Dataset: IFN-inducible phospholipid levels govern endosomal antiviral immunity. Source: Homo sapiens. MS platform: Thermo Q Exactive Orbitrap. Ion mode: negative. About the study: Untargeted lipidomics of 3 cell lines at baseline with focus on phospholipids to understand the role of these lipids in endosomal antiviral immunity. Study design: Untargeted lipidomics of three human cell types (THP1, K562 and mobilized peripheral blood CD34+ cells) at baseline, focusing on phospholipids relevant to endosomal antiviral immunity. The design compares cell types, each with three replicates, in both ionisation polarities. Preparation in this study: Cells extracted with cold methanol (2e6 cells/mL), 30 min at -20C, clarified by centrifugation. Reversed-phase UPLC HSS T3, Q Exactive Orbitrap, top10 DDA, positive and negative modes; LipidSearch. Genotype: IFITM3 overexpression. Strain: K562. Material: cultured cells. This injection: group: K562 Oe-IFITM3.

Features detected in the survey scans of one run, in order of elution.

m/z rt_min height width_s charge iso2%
394.264 9.14 7.6e4 404 1 -
659.550 9.14 4.2e4 7 1 -
391.290 9.17 5.3e5 477 1 -
389.292 9.23 1.3e5 5 1 -
375.277 9.23 6.3e4 5 1 -
669.461 9.23 5.0e4 6 - -
281.250 9.36 1.8e6 7 1 2
242.177 9.36 6.7e4 6 - -
473.308 9.42 5.3e4 7 1 -
868.692 9.56 4.4e4 36 1 26
242.177 9.58 9.5e4 6 1 -
854.676 9.64 3.9e4 34 1 -
307.266 9.73 4.4e4 5 - -
403.266 9.75 3.5e5 6 1 6
269.250 9.75 2.4e5 10 1 -
369.302 9.89 1.3e5 4 1 -
554.314 9.89 6.8e4 11 1 -
538.319 9.94 6.2e4 10 1 -
521.329 9.94 3.7e4 13 1 -
417.324 10.06 3.9e4 6 - -
415.323 10.10 6.8e4 4 - -
505.335 10.17 1.2e5 7 1 -
403.308 10.22 2.3e5 6 1 -
417.324 10.22 2.2e5 6 1 -
744.558 10.24 1.7e5 245 1 -
383.318 10.24 9.1e4 7 1 -
789.552 10.24 8.6e4 170 - -
828.661 10.29 1.4e5 22 1 14
752.564 10.31 4.5e4 223 - -
368.243 10.34 2.8e5 7 1 -
383.191 10.34 2.0e5 7 1 -
589.520 10.34 1.9e5 6 1 -
729.628 10.34 1.2e5 7 1 22
842.676 10.34 1.1e5 24 1 -
845.651 10.34 9.8e4 20 1 -
493.341 10.34 9.6e4 7 1 -
522.324 10.34 9.6e4 7 - -
399.186 10.34 6.8e4 4 - -
329.271 10.34 6.3e4 6 - -
687.581 10.34 6.1e4 6 1 -
367.227 10.34 5.0e4 6 - -
515.219 10.34 4.9e4 78 1 36
283.265 10.36 1.3e7 7 1 2
351.253 10.36 4.4e5 7 1 -
365.269 10.36 4.3e5 7 1 -
615.541 10.36 1.9e5 7 1 11
788.549 10.36 1.8e5 179 - -
379.254 10.36 1.2e5 6 1 -
341.224 10.36 8.7e4 6 - -
433.256 10.36 8.1e4 7 - -
495.306 10.36 6.7e4 8 - -
459.228 10.36 5.1e4 7 - -
201.889 10.36 5.1e4 6 - -
445.212 10.36 4.6e4 7 - -
450.247 10.36 4.5e4 6 - -
607.428 10.36 4.4e4 6 - -
447.272 10.36 4.2e4 6 - -
419.241 10.36 4.1e4 8 - -
446.210 10.36 3.8e4 7 - -
561.225 10.41 3.9e4 75 - -
309.281 10.43 5.6e4 7 - -
459.329 10.47 2.4e6 7 1 6
505.335 10.50 2.4e5 10 1 7
804.616 10.52 1.2e5 183 - -
786.532 10.52 7.3e4 216 - -
832.611 10.64 2.4e5 165 1 -
836.549 10.66 4.1e4 170 - -
543.362 10.68 7.4e4 10 1 -
519.350 10.68 5.0e4 7 1 -
834.625 10.71 1.3e5 165 - -
517.371 10.71 4.3e4 7 - -
790.600 10.73 1.6e5 182 1 -
846.626 10.73 1.3e5 230 - -
726.548 10.75 5.4e4 172 - -
806.590 10.75 4.2e4 142 - -
810.567 10.80 9.2e4 52 - -
564.347 10.85 1.9e5 4 - -
813.542 10.85 1.1e5 57 - -
796.551 10.85 1.1e5 50 - -
728.563 10.87 2.1e6 56 1 12
791.560 10.87 1.2e5 63 - -
847.630 10.87 6.7e4 193 - -
843.665 10.87 3.9e4 71 - -
397.334 10.89 2.5e5 7 1 -
1134.793 10.89 7.7e4 21 1 26
297.281 10.89 5.0e4 10 - -
811.570 10.89 4.2e4 49 - -
1194.815 10.92 2.2e5 21 1 32
1197.783 10.92 6.0e4 20 1 32
814.542 10.92 4.3e4 57 - -
1180.799 10.94 2.4e5 21 1 28
797.554 10.96 5.2e4 55 - -
702.547 10.99 5.0e4 55 1 -
522.324 11.01 2.7e5 7 1 10
323.155 11.01 5.9e4 541 - -
464.128 11.01 3.8e4 374 1 -
544.282 11.01 3.8e4 108 - -
505.335 11.03 5.6e5 7 1 8
519.350 11.03 3.3e5 7 1 6
543.362 11.03 1.2e5 7 1 -
818.595 11.03 8.5e4 231 - -
817.619 11.03 6.4e4 128 - -
700.531 11.03 4.8e4 157 1 -
807.592 11.06 4.4e4 137 - -
830.632 11.08 5.9e4 136 - -
816.616 11.13 1.3e5 121 - -
792.562 11.17 5.3e4 59 - -
831.600 11.17 5.2e4 173 - -
755.582 11.22 9.2e4 55 - -
411.350 11.22 7.3e4 8 1 -
885.554 11.24 2.1e5 8 1 -
849.601 11.27 4.5e4 139 - -
459.329 11.29 1.2e6 10 1 5
495.306 11.29 3.8e4 8 - -
861.554 11.34 5.6e4 11 1 -
423.422 11.34 4.2e4 14 1 -
747.525 11.36 4.0e4 11 - -
754.579 11.38 1.9e5 55 - -
311.297 11.41 3.3e5 7 1 -
337.313 11.41 8.7e4 6 - -
915.605 11.41 7.3e4 4 - -
887.570 11.45 5.3e4 14 1 -
821.570 11.48 3.8e4 140 - -
805.583 11.50 8.7e4 176 - -
327.181 11.50 6.3e4 282 - -
819.597 11.50 5.0e4 207 - -
311.170 11.52 1.6e6 295 - -
326.189 11.52 2.6e5 295 - -
830.595 11.52 1.0e5 190 - -
764.584 11.52 4.1e4 207 - -
844.610 11.55 5.3e4 189 - -
871.695 11.57 3.7e5 60 1 18
378.278 11.57 1.3e5 383 - -
939.682 11.57 5.1e4 63 1 -
367.245 11.57 4.7e4 375 - -
515.391 11.59 1.1e5 10 1 -
445.356 11.59 4.4e4 157 - -
1395.940 11.59 4.3e4 28 1 -
874.669 11.62 2.2e5 56 1 -
857.679 11.64 8.0e5 60 1 17
804.579 11.64 1.7e5 217 - -
832.649 11.66 2.5e5 62 1 -
340.204 11.66 2.2e5 296 - -
780.598 11.66 1.3e5 35 1 12
1421.955 11.69 8.3e4 28 1 40
305.180 11.69 6.3e4 7 - -
377.274 11.71 5.9e5 394 - -
508.352 11.71 1.2e5 178 - -
658.369 11.71 9.4e4 168 - -
569.339 11.71 8.0e4 109 - -
583.355 11.71 5.7e4 106 - -
506.379 11.73 2.2e5 141 - -
699.481 11.73 1.9e5 27 1 15
820.641 11.73 1.1e5 85 1 -
731.582 11.73 1.1e5 39 1 -
863.570 11.73 7.2e4 13 1 -
265.149 11.73 6.6e4 294 1 -
1175.782 11.76 3.3e5 6 1 -
835.623 11.76 1.8e5 70 - -
700.417 11.76 1.2e5 218 - -
586.329 11.78 1.7e5 120 1 16
505.377 11.80 5.9e5 147 - -
1018.746 11.80 4.3e5 13 1 21
1032.761 11.80 3.6e5 13 1 23
425.365 11.80 2.7e5 7 1 -
449.314 11.80 2.7e5 102 - -
972.739 11.80 2.1e5 13 1 23
463.330 11.80 1.8e5 98 1 -
1035.734 11.80 1.4e5 13 1 26
1008.717 11.80 7.4e4 11 1 47
216.881 11.80 7.2e4 109 - -
776.548 11.80 4.5e4 157 - -
659.371 11.80 4.3e4 155 - -
1100.749 11.80 3.8e4 13 1 -
818.631 11.83 6.7e5 67 1 -
836.625 11.83 8.6e4 59 - -
798.605 11.83 5.8e4 57 1 -
900.635 11.83 3.9e4 76 - -
312.173 11.85 2.9e5 294 - -
772.590 11.85 1.3e5 39 - -
1447.971 11.85 1.1e5 27 1 45
842.676 11.85 7.3e4 11 1 -
491.361 11.87 9.9e5 151 1 6
297.154 11.87 6.0e5 295 - -
450.317 11.87 8.3e4 115 - -
856.693 11.87 5.7e4 11 - -
325.312 11.87 5.7e4 7 - -
808.600 11.87 5.7e4 69 1 -
439.381 11.87 4.9e4 6 - -
667.555 11.90 2.3e5 10 1 10
846.683 11.90 7.9e4 45 1 -
641.539 11.90 4.6e4 11 - -
886.658 11.90 4.5e4 55 - -
481.333 11.90 4.3e4 168 - -
681.570 11.92 1.2e5 10 1 11
823.620 11.92 7.4e4 239 - -
773.593 11.92 5.3e4 39 - -
243.900 11.94 6.4e5 115 - -
831.664 11.94 3.3e5 50 - -
792.615 11.94 1.1e5 77 1 16
